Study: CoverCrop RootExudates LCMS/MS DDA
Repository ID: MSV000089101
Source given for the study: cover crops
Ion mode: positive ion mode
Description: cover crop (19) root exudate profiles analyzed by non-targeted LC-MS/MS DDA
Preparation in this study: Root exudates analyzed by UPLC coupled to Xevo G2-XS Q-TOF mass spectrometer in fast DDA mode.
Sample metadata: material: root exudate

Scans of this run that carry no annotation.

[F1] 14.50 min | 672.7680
+++ [above 30% of base peak] at m/z 459.3019; 468.1621; 588.4604.
++ [5-30%] at m/z 519.1644; 410.2219; 447.0344; 125.9319; 441.3152; 629.4778.

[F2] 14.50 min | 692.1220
+++ [above 30% of base peak] at m/z 692.1253.
++ [5-30%] at m/z 439.3115; 647.4326; 682.3684; 420.2993; 173.1575; 675.5468.
+ [below 5%] at m/z 675.4803; 629.5041; 115.1071; 443.9957; 564.1353; 597.8865; 662.8927; 173.1503.

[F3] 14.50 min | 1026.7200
+++ [above 30% of base peak] at m/z 1026.7052.
++ [5-30%] at m/z 697.2538; 512.3696; 910.7101; 101.0618; 539.3716; 824.1843; 759.9023.
+ [below 5%] at m/z 519.3641; 668.7355; 914.9408.

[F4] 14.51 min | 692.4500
+++ [above 30% of base peak] at m/z 587.4201; 261.1996; 494.6769; 687.8436; 507.4630; 680.1220; 402.1221; 618.3001; 679.4425; 540.3347; 369.3589; 379.2745; 655.5228; 141.0873; 437.1928; 497.9696.

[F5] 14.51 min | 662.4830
+++ [above 30% of base peak] at m/z 551.3380; 545.4482; 420.2764; 140.0333; 407.2635; 495.9755.
++ [5-30%] at m/z 552.3279; 653.9166; 255.2879; 523.4600; 607.3856; 401.1281; 241.0691; 280.1933; 297.3024; 349.0974; 644.5902; 546.4713; 495.2644; 650.7037.

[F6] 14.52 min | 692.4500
+++ [above 30% of base peak] at m/z 482.7495; 678.2597; 603.7527; 197.2327; 411.1720; 537.8198; 65.0813; 115.1120; 241.1391; 258.0033; 470.1031.

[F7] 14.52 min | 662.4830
+++ [above 30% of base peak] at m/z 545.4609; 277.9301; 523.4694; 528.4454; 607.4059; 145.8295; 546.4788; 495.2664; 345.2756; 635.4147.
++ [5-30%] at m/z 627.5808; 358.2174; 373.2891; 524.4637; 604.5477; 314.1433; 420.2703; 580.4545; 607.3729; 237.1345; 528.8914; 575.3997.

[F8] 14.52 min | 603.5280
+++ [above 30% of base peak] at m/z 291.1863; 447.2313; 469.0511; 452.4014; 515.3867; 557.5065.

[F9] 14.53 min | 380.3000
+++ [above 30% of base peak] at m/z 363.1889; 263.1264; 151.0973; 325.0966; 254.0009; 312.1477; 292.1429; 340.3490; 252.1782; 253.0415; 119.8889; 145.0649; 210.0719; 83.0853; 173.1184; 295.1899.

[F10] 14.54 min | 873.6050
+++ [above 30% of base peak] at m/z 873.5954.
++ [5-30%] at m/z 137.0664.
+ [below 5%] at m/z 363.2349; 323.1823; 716.6714; 74.0950; 209.1001; 855.6694; 805.6080; 603.5493; 673.4659; 59.0596; 139.9110; 804.7529; 831.5087; 379.2010; 624.6925; 787.4240.

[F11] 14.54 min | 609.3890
+++ [above 30% of base peak] at m/z 209.1231; 255.2498; 253.2123; 515.9431; 553.3469; 441.2144; 569.3775; 403.0282; 569.3935; 146.1037; 355.0740.

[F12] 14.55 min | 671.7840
+++ [above 30% of base peak] at m/z 159.1215; 455.2564; 392.3087; 585.2952; 627.5320; 641.9376; 531.4840; 510.4035; 563.3928; 134.0882.
++ [5-30%] at m/z 433.1497.
